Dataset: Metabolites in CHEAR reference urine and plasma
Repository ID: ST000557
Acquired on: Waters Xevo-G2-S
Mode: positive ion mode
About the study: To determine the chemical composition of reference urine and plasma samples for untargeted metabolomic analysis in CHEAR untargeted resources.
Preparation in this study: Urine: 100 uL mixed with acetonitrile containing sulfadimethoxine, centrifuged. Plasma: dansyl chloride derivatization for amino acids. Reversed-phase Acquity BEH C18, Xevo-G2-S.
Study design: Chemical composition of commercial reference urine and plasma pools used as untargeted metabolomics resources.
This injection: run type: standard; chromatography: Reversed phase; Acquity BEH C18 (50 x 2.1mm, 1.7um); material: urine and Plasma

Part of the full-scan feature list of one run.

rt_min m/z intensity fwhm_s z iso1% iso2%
1.48 279.082 3.5e2 9 - - -
1.51 144.219 3.5e2 9 - - -
1.53 155.974 3.8e2 4 - - -
1.55 89.035 3.4e2 4 - - -
1.62 162.098 4.6e2 6 - - -
1.62 221.019 4.2e2 11 - - -
1.64 162.089 3.8e2 14 - - -
1.65 158.079 3.6e2 8 - - -
1.72 135.068 4.9e2 21 - - -
1.75 157.078 4.4e2 7 - - -
1.77 162.098 6.5e2 11 - - -
1.77 160.061 5.3e2 25 - - -
1.77 161.250 4.9e2 7 - - -
1.77 214.988 3.3e2 8 - - -
1.86 89.036 5.0e2 7 - - -
1.86 118.089 3.5e2 8 - - -
1.87 158.077 3.7e2 8 - - -
1.96 160.056 7.1e2 9 - - -
2.05 375.100 5.1e2 11 - - -
2.05 145.084 3.4e2 6 - - -
2.06 117.058 2.1e3 8 - - -
2.06 375.085 1.7e3 9 - - -
2.06 89.044 6.9e2 5 - - -
2.06 161.365 4.7e2 7 - - -
2.06 376.093 3.7e2 8 - - -
2.08 160.088 1.1e6 21 1 4 -
2.08 160.250 5.8e5 16 1 0 -
2.08 143.061 4.9e5 9 1 12 -
2.08 160.413 3.0e5 11 - - -
2.08 143.215 2.3e5 7 - - -
2.08 160.193 1.6e5 10 1 13 -
2.08 160.378 1.4e5 8 - - -
2.08 160.541 1.4e5 8 - - -
2.08 160.706 1.3e5 8 - - -
2.08 160.574 9.8e4 8 - - -
2.08 160.867 7.6e4 6 - - -
2.08 143.369 6.8e4 6 - - -
2.08 134.061 4.9e4 8 - - -
2.08 142.054 2.6e4 8 - - -
2.08 161.029 2.5e4 6 - - -
2.08 116.051 1.1e4 8 - - -
2.08 143.490 9.8e3 6 - - -
2.08 144.222 5.8e3 6 - - -
2.08 143.645 4.8e3 6 - - -
2.08 157.080 7.9e2 9 - - -
2.08 375.070 5.4e2 6 - - -
2.08 158.081 4.1e2 15 - - -
2.10 377.084 7.6e2 7 - - -
2.10 373.081 3.4e2 7 - - -
2.11 89.039 1.1e3 8 - - -
2.11 157.078 1.0e3 10 - - -
2.13 160.051 5.5e2 11 - - -
2.13 379.078 3.3e2 13 - - -
2.20 158.069 3.5e2 9 - - -
2.24 166.034 1.1e4 5 - - -
2.24 145.078 4.1e3 5 - - -
2.24 227.099 9.5e2 8 - - -
2.24 227.115 3.3e2 8 - - -
2.25 206.112 1.5e3 7 - - -
2.25 204.113 4.4e2 6 - - -
2.25 167.033 3.6e2 6 - - -
2.27 205.118 1.6e5 5 1 3 -
2.27 205.302 3.7e4 5 - - -
2.27 202.099 3.5e4 6 1 5 -
2.29 184.091 4.1e2 5 - - -
2.29 116.059 3.5e2 7 - - -
2.32 188.084 2.0e4 6 1 6 -
2.37 118.088 6.2e2 13 - - -
2.42 130.164 3.4e2 9 - - -
2.44 221.031 5.1e2 9 - - -
2.46 279.096 1.6e3 12 - - -
2.53 144.064 4.2e2 10 - - -
2.58 232.109 9.4e3 6 - - -
2.61 118.091 5.9e2 16 - - -
2.61 160.254 3.7e2 8 - - -
2.63 279.095 1.6e3 13 - - -
2.65 112.022 3.8e2 5 - - -
2.65 221.037 3.3e2 18 - - -
2.66 274.119 1.1e4 4 - - -
2.66 143.072 5.1e2 7 - - -
2.68 214.997 3.9e2 12 - - -
2.70 246.124 8.9e4 5 1 6 -
2.72 170.076 4.5e2 11 - - -
2.72 268.110 3.7e2 8 - - -
2.75 172.088 1.2e4 6 - - -
2.75 144.070 3.2e3 7 1 16 -
2.75 173.088 6.1e2 10 - - -
2.75 170.071 4.2e2 11 - - -
2.78 221.023 1.2e3 18 - - -
2.84 221.017 1.1e3 9 - - -
2.84 140.004 3.4e2 41 - - -
2.87 216.114 3.9e3 7 - - -
2.89 279.098 1.7e3 8 - - -
2.89 216.131 5.9e2 8 - - -
2.99 118.088 6.5e2 26 - - -
2.99 161.095 4.1e2 18 - - -
3.01 279.102 1.1e3 6 - - -
3.01 221.027 9.5e2 7 - - -
3.08 221.035 4.0e2 9 - - -
3.18 186.104 8.1e3 6 - - -
3.18 144.070 1.5e3 6 - - -
3.18 187.112 4.5e2 7 - - -
3.20 170.074 4.6e2 12 - - -
3.20 388.253 4.5e2 3 - - -
3.22 221.022 1.2e3 25 - - -
3.22 187.103 4.9e2 9 - - -
3.23 279.097 1.7e3 16 - - -
3.33 170.077 7.3e2 4 - - -
3.33 205.045 4.4e2 5 - - -
3.33 221.039 3.9e2 9 - - -
3.33 230.133 3.3e2 8 - - -
3.35 276.146 3.4e2 11 - - -
3.37 170.069 4.8e2 10 - - -
3.40 146.063 1.2e3 6 - - -
3.40 194.120 5.1e2 14 - - -
3.42 118.086 7.1e2 22 - - -
3.42 146.055 6.3e2 8 - - -
3.42 221.012 4.6e2 12 - - -
3.46 432.278 5.8e2 6 - - -
3.52 230.094 4.1e3 4 - - -
3.52 279.094 2.1e3 34 - - -
3.52 118.091 6.3e2 20 - - -
3.54 161.092 5.5e2 20 - - -
3.54 257.110 3.3e2 6 - - -
3.56 117.058 3.9e2 4 - - -
3.56 279.117 3.8e2 8 - - -
3.58 200.119 6.6e4 4 1 3 -
3.58 144.069 3.1e3 5 1 10 -
3.59 170.073 7.5e3 5 - - -
3.61 134.062 4.0e2 8 - - -
3.61 116.051 3.8e2 11 - - -
3.63 230.129 2.4e5 4 1 5 -
3.63 230.324 8.6e4 4 - - -
3.63 143.062 5.3e3 5 - - -
3.63 142.054 6.0e2 8 - - -
3.64 161.084 3.6e2 20 - - -
3.64 194.117 3.3e2 16 - - -
3.66 194.121 4.2e2 8 - - -
3.69 118.083 6.3e2 12 - - -
3.71 181.079 1.1e4 5 - - -
3.77 242.133 4.8e2 5 - - -
3.78 294.123 8.4e4 4 - - -
3.78 118.088 7.3e2 20 - - -
3.88 279.109 6.2e2 6 - - -
3.95 194.117 6.1e2 13 - - -
3.95 161.091 4.8e2 5 - - -
3.95 140.003 3.9e2 12 - - -
3.97 221.025 8.3e2 16 - - -
3.99 279.094 1.9e3 14 - - -
4.00 413.158 9.4e2 4 - - -
4.02 200.123 2.0e3 5 - - -
4.04 413.180 1.2e3 7 - - -
4.04 144.070 5.4e2 8 - - -
4.06 198.107 1.9e3 5 - - -
4.06 184.092 8.6e2 6 - - -
4.06 144.063 4.7e2 9 - - -
4.06 184.081 3.4e2 6 - - -
4.08 143.066 7.4e2 7 - - -
4.09 390.254 1.2e3 13 1 21 -
4.13 221.022 9.9e2 10 - - -
4.13 161.087 4.3e2 4 - - -
4.16 161.098 4.3e2 6 - - -
4.19 221.031 5.5e2 9 - - -
4.19 280.100 3.5e2 8 - - -
4.21 118.087 7.1e2 24 - - -
4.23 194.120 5.0e2 36 - - -
4.28 265.109 4.9e4 5 - - -
4.28 265.318 4.1e3 4 - - -
4.28 247.101 1.1e3 6 1 26 -
4.28 140.005 4.5e2 13 - - -
4.30 279.096 2.0e3 11 - - -
4.30 257.109 4.4e2 4 - - -
4.31 189.046 4.1e3 7 - - -
4.31 256.111 1.4e3 7 - - -
4.31 186.067 1.1e3 4 - - -
4.31 287.088 6.0e2 5 - - -
4.33 186.080 3.8e2 4 - - -
4.35 390.256 7.4e2 6 - - -
4.35 234.076 4.6e2 11 - - -
4.44 118.081 3.6e2 7 - - -
4.49 221.014 6.3e2 8 - - -
4.52 202.100 6.8e2 4 - - -
4.54 279.093 2.3e3 24 - - -
4.57 144.072 6.1e2 13 - - -
4.59 246.156 8.8e2 3 - - -
4.60 244.144 2.8e5 4 1 11 -
4.60 244.345 1.1e5 4 - - -
4.60 143.062 6.1e3 5 1 9 -
4.60 142.054 6.7e2 5 - - -
4.66 254.090 9.0e2 5 - - -
4.66 254.104 6.1e2 6 - - -
4.68 188.083 1.9e4 3 - - -
4.68 221.023 8.8e2 30 - - -
4.69 233.079 3.2e4 4 1 5 -
4.69 233.279 1.1e3 5 - - -
4.69 279.082 6.7e2 7 - - -
4.69 150.066 4.6e2 5 - - -
4.71 319.128 9.3e2 6 - - -
4.71 161.091 5.1e2 42 - - -
4.73 118.069 5.2e2 7 - - -
4.74 264.113 4.1e5 4 1 29 -
4.74 264.322 1.9e5 3 1 19 -
4.74 286.097 6.3e3 4 - - -
4.76 287.104 8.3e2 6 - - -
4.76 118.064 5.7e2 8 - - -
4.76 257.114 3.7e2 14 - - -
4.78 287.095 9.9e2 9 - - -
4.78 234.099 6.8e2 9 - - -
4.78 247.104 5.2e2 8 - - -
4.80 345.146 1.2e4 4 - - -
4.80 292.151 6.0e2 8 - - -
4.81 221.034 4.2e2 13 - - -
4.81 116.050 3.4e2 12 - - -
4.83 212.083 5.0e4 3 - - -
4.83 184.088 4.8e3 3 - - -
4.83 214.137 1.1e3 5 - - -
4.83 213.101 7.2e2 3 - - -
4.83 144.069 5.9e2 8 - - -
4.83 161.084 3.5e2 18 - - -
4.86 279.097 2.7e3 20 - - -
4.86 118.085 5.2e2 20 - - -
4.86 161.094 4.7e2 6 - - -
4.90 217.078 1.9e5 3 - - -
4.90 217.268 5.3e4 3 - - -
4.91 203.063 9.5e4 4 - - -
4.91 239.060 2.0e3 5 - - -
4.91 233.068 3.7e2 6 - - -
4.93 265.125 4.7e2 5 - - -
4.95 413.172 6.8e4 3 - - -
4.96 140.000 4.0e2 13 - - -
5.00 265.112 3.9e2 5 - - -
5.02 278.109 1.7e4 4 - - -
5.05 287.130 5.4e3 3 1 17 -
5.05 228.148 1.1e3 4 - - -
5.05 118.089 6.9e2 51 - - -
5.07 285.116 1.2e3 6 - - -
5.09 457.233 3.4e5 3 1 31 -
5.09 457.507 1.5e5 3 - - -
5.09 479.215 2.5e4 5 1 15 -
5.09 229.123 2.5e4 5 2 21 -
5.09 229.640 1.2e3 4 - - -
5.09 233.087 4.1e2 5 - - -
5.10 519.146 3.5e2 6 - - -
5.12 317.139 1.7e5 3 - - -
5.12 317.368 5.2e4 3 - - -
5.12 315.125 7.6e2 3 - - -
5.12 144.070 6.2e2 8 - - -
5.16 430.255 3.6e2 7 - - -
5.17 194.119 4.5e2 11 - - -
5.17 286.955 4.2e2 13 - - -
5.19 284.953 4.2e2 12 - - -
5.21 430.283 1.3e3 12 - - -
5.22 314.189 5.7e3 7 - - -
5.24 212.084 1.9e3 7 - - -
5.24 279.111 8.8e2 6 - - -
5.26 233.085 3.6e2 7 - - -
5.27 144.984 7.0e2 16 - - -
5.27 214.973 3.8e2 12 - - -
5.30 144.068 4.9e2 9 - - -
5.31 309.107 8.5e2 7 - - -
5.36 417.148 3.0e3 3 - - -
5.36 228.152 2.2e3 5 - - -
5.36 395.189 1.2e3 7 - - -
5.40 371.162 1.1e4 5 - - -
5.40 393.142 2.9e3 5 - - -
5.40 433.087 5.6e2 4 - - -
5.41 284.962 6.7e2 11 - - -
5.41 280.097 6.1e2 13 - - -
5.43 221.021 7.9e4 3 - - -
5.43 282.943 2.4e3 3 - - -
5.43 460.200 1.5e3 5 1 28 -
5.43 284.946 1.3e3 6 - - -
5.43 258.113 8.0e2 6 - - -
5.43 460.179 5.4e2 4 - - -
5.45 454.307 6.2e2 7 - - -
5.45 460.220 4.6e2 6 - - -
5.46 244.145 1.1e3 5 - - -
5.48 485.265 4.3e5 4 1 17 -
5.48 485.547 2.0e5 3 - - -
5.48 243.138 6.6e4 4 2 20 -
5.48 507.248 4.3e4 3 - - -
5.48 467.256 5.2e3 4 - - -
5.48 498.328 3.9e3 4 - - -
5.48 508.236 1.8e3 3 - - -
5.48 308.185 6.4e2 6 - - -
5.48 547.225 4.9e2 6 - - -
5.48 161.095 3.6e2 9 - - -
5.51 542.394 1.4e3 4 - - -
5.51 543.359 1.4e3 8 - - -
5.51 194.125 4.0e2 16 - - -
5.51 143.053 3.4e2 20 - - -
5.53 261.110 7.7e3 7 - - -
5.53 163.078 1.1e3 6 - - -
5.53 262.107 3.7e2 9 - - -
5.55 586.389 7.5e3 4 1 10 -
5.55 586.364 3.9e3 5 - - -
5.55 226.100 1.7e3 7 - - -
5.57 242.158 4.8e2 10 - - -
5.58 275.090 1.3e5 4 1 8 -
5.58 149.061 1.0e5 4 1 3 -
5.58 275.303 2.7e4 3 - - -
5.58 149.218 1.3e4 3 - - -
5.58 118.066 2.4e3 5 - - -
5.58 674.414 6.9e2 4 - - -
5.58 146.061 4.7e2 8 - - -
5.58 226.111 4.5e2 6 - - -
5.58 87.044 4.0e2 5 - - -
5.60 674.473 9.9e2 6 - - -
5.62 516.185 1.8e4 3 - - -
5.62 150.058 5.1e2 7 - - -
5.64 258.118 1.2e3 6 - - -
5.64 258.105 5.0e2 7 - - -
5.66 257.111 1.4e4 5 - - -
5.66 143.059 1.9e3 7 - - -
5.66 224.119 5.9e2 3 - - -
5.66 221.027 4.0e2 11 - - -
5.67 224.131 3.7e2 7 - - -
5.69 239.063 2.0e3 7 - - -
5.69 143.063 1.4e3 8 - - -
5.69 221.016 4.9e2 6 - - -
5.71 118.085 3.7e2 7 - - -
5.77 233.077 6.1e2 8 - - -
5.77 273.720 5.2e2 5 - - -
5.77 278.854 3.7e2 5 - - -
5.77 563.237 3.3e2 6 - - -
5.79 279.092 1.1e7 6 - - -
5.79 279.308 6.7e6 6 - - -
5.79 279.522 4.1e6 6 - - -
5.79 279.917 3.8e6 6 - - -
5.79 280.101 3.6e6 6 - - -
5.79 279.471 2.9e6 6 - - -
5.79 280.318 2.8e6 6 - - -
5.79 279.689 2.4e6 6 - - -
5.79 280.532 2.2e6 6 - - -
5.79 280.740 1.8e6 6 - - -
5.79 279.736 1.7e6 6 - - -
5.79 280.947 1.5e6 6 - - -
5.79 279.239 1.5e6 6 - - -
5.79 279.708 1.3e6 6 - - -
5.79 281.155 1.0e6 6 - - -
5.79 280.144 8.5e5 6 - - -
5.79 281.360 7.7e5 5 - - -
5.79 281.567 5.7e5 5 - - -
5.79 219.057 5.5e5 5 1 3 -
5.79 281.777 4.1e5 5 - - -
5.79 281.986 2.9e5 5 - - -
5.79 219.248 2.7e5 5 - - -
5.79 282.195 1.5e5 5 - - -
5.79 304.089 9.5e4 3 1 4 -
5.79 219.438 6.7e4 3 - - -
5.79 282.405 5.6e4 5 - - -
5.79 152.064 3.9e4 5 1 16 -
5.79 183.037 3.5e4 4 - - -
5.79 170.030 1.8e4 3 - - -
5.79 171.037 6.7e3 4 - - -
5.79 192.081 2.7e3 6 - - -
5.79 655.143 2.7e3 5 - - -
5.79 159.023 2.6e3 6 - - -
5.79 181.023 2.5e3 4 - - -
5.79 128.066 2.3e3 5 - - -
5.79 154.079 2.1e3 7 - - -
5.79 157.021 1.6e3 5 - - -
5.79 184.045 1.3e3 5 - - -
5.79 169.067 1.2e3 4 - - -
5.79 139.055 7.8e2 7 - - -
5.79 273.961 6.8e2 3 - - -
5.81 201.048 9.5e3 6 - - -
5.81 150.048 1.6e3 6 1 15 -
5.81 302.102 9.1e2 9 - - -
5.81 128.058 9.0e2 5 - - -
5.81 656.157 7.4e2 4 - - -
5.81 278.136 6.7e2 6 - - -
5.81 278.118 5.0e2 8 - - -
5.82 280.705 2.1e4 7 - - -
5.82 279.039 1.2e4 4 - - -
5.82 281.604 4.3e3 6 - - -
5.82 563.195 3.8e3 5 - - -
5.82 563.164 1.1e3 5 - - -
5.84 579.159 3.7e5 5 1 17 1
5.84 579.467 1.6e5 4 - - -
5.84 301.076 1.3e5 4 1 7 -
5.84 579.772 4.2e4 5 - - -
5.84 301.298 1.8e4 4 - - -
5.84 580.369 1.1e4 4 - - -
5.84 280.493 2.9e3 7 - - -
5.84 581.211 1.1e3 6 - - -
5.84 559.209 1.1e3 8 - - -
5.84 563.223 9.4e2 6 - - -
5.84 280.275 4.0e2 7 - - -
5.86 557.178 2.6e5 3 1 14 2
5.86 557.480 8.9e4 4 - - -
5.86 279.501 3.0e4 3 - - -
5.86 280.918 7.2e3 4 - - -
5.86 581.175 3.6e3 6 1 22 -
5.86 857.239 1.8e3 6 1 72 -
5.86 559.232 1.1e3 4 - - -
5.86 857.276 9.3e2 4 - - -
5.86 302.063 8.2e2 6 - - -
5.86 282.106 4.8e2 7 - - -
5.86 564.184 4.7e2 5 - - -
